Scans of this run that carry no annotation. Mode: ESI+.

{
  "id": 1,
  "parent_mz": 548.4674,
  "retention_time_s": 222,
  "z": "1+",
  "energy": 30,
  "peaks": [[88.112,100],[217.938,2]]
}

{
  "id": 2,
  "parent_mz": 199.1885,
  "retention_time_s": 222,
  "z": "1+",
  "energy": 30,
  "peaks": [[199.189,100],[80.948,3],[74.097,2],[82.945,1],[100.076,1]]
}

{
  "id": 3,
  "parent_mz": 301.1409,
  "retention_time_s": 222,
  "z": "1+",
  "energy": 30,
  "peaks": [[301.141,100]]
}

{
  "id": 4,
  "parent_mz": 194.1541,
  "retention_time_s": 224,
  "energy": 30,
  "peaks": [[194.154,100],[135.044,5],[98.060,1]]
}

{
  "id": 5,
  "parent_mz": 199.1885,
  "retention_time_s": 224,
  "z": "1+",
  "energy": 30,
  "peaks": [[199.189,100],[80.948,3],[74.096,2],[82.945,1],[100.076,1]]
}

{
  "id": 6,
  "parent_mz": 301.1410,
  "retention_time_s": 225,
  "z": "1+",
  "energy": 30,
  "peaks": [[301.141,100],[245.078,1]]
}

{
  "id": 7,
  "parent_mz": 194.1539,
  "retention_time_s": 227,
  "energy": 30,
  "peaks": [[194.154,100],[135.044,4],[98.060,1]]
}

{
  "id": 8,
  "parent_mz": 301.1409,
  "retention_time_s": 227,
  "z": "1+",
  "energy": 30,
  "peaks": [[301.141,100],[217.923,2]]
}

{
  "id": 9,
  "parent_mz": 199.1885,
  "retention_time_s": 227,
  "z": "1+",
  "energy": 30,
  "peaks": [[199.189,100],[80.948,3],[74.096,2],[82.945,1],[100.075,1]]
}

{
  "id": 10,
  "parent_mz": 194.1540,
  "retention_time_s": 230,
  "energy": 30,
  "peaks": [[194.154,100],[135.044,5],[98.060,2],[104.070,1]]
}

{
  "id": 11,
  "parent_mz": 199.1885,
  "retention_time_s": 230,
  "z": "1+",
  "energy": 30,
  "peaks": [[199.189,100],[80.948,2],[74.096,2],[82.945,1],[100.076,1]]
}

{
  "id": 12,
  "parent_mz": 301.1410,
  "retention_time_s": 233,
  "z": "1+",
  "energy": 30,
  "peaks": [[301.141,100],[217.923,1]]
}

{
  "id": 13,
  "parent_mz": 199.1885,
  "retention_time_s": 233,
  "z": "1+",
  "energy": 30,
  "peaks": [[199.189,100],[74.096,2],[80.948,2],[82.945,1]]
}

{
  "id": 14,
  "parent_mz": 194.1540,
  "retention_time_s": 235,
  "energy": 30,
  "peaks": [[194.154,100],[135.044,5],[98.060,1],[104.070,1]]
}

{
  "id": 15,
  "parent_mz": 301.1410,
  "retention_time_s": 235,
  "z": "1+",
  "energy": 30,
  "peaks": [[301.141,100],[217.926,1]]
}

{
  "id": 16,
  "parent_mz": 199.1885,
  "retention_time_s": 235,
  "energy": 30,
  "peaks": [[199.189,100],[80.948,2],[74.096,2],[82.945,1]]
}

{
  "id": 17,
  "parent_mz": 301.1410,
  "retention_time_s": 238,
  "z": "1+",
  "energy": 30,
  "peaks": [[301.141,100],[218.126,1]]
}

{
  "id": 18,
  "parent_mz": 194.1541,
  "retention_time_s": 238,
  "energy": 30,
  "peaks": [[194.154,100],[135.044,4],[98.060,1],[104.070,1]]
}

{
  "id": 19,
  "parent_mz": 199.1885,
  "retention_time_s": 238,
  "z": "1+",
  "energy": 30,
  "peaks": [[199.189,100],[80.948,2],[74.096,2],[82.945,1],[100.075,1]]
}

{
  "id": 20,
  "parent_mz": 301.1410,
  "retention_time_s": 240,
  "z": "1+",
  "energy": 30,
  "peaks": [[301.141,100],[218.134,1]]
}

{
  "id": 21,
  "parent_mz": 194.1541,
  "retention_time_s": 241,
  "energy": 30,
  "peaks": [[194.154,100],[135.044,4],[98.060,1],[104.071,1]]
}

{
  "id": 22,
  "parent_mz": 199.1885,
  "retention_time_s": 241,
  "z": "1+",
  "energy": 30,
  "peaks": [[199.189,100],[80.948,3],[74.096,2],[82.945,1],[100.076,1]]
}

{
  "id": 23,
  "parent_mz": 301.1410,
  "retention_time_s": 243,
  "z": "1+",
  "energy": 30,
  "peaks": [[301.141,100],[218.133,1]]
}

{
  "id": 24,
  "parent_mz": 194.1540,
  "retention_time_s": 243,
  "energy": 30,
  "peaks": [[194.154,100],[135.044,4],[98.059,1],[104.070,1]]
}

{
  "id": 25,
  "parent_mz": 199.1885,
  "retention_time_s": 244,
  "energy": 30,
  "peaks": [[199.189,100],[74.096,2],[80.948,1],[100.076,1],[82.945,1]]
}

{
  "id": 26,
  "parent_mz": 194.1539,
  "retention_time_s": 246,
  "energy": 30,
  "peaks": [[194.154,100],[135.044,5],[98.060,1],[84.044,1]]
}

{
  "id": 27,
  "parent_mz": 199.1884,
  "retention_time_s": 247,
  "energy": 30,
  "peaks": [[199.189,100],[74.096,2],[80.948,2],[82.945,1],[100.076,1]]
}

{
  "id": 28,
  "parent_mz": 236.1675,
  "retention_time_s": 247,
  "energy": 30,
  "peaks": [[104.071,100],[236.168,49],[219.046,35],[171.120,19],[133.104,16],[219.008,8],[141.001,6],[135.084,4],[210.106,4]]
}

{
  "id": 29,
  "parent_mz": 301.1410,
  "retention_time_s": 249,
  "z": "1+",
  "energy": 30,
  "peaks": [[301.141,100],[218.144,1]]
}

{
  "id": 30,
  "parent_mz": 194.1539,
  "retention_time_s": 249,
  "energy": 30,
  "peaks": [[194.154,100],[135.044,5],[98.060,1],[104.071,1]]
}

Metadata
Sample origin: Homo sapiens
Acquired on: Thermo Q Exactive HF hybrid Orbitrap
Treatment: fatty acid supplementation
Method: reversed phase C18, positive mode
Material: iPSC-derived cardiomyocytes
Time: 6 days
Genotype: HADHA mutant
Mass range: lowmz
Title: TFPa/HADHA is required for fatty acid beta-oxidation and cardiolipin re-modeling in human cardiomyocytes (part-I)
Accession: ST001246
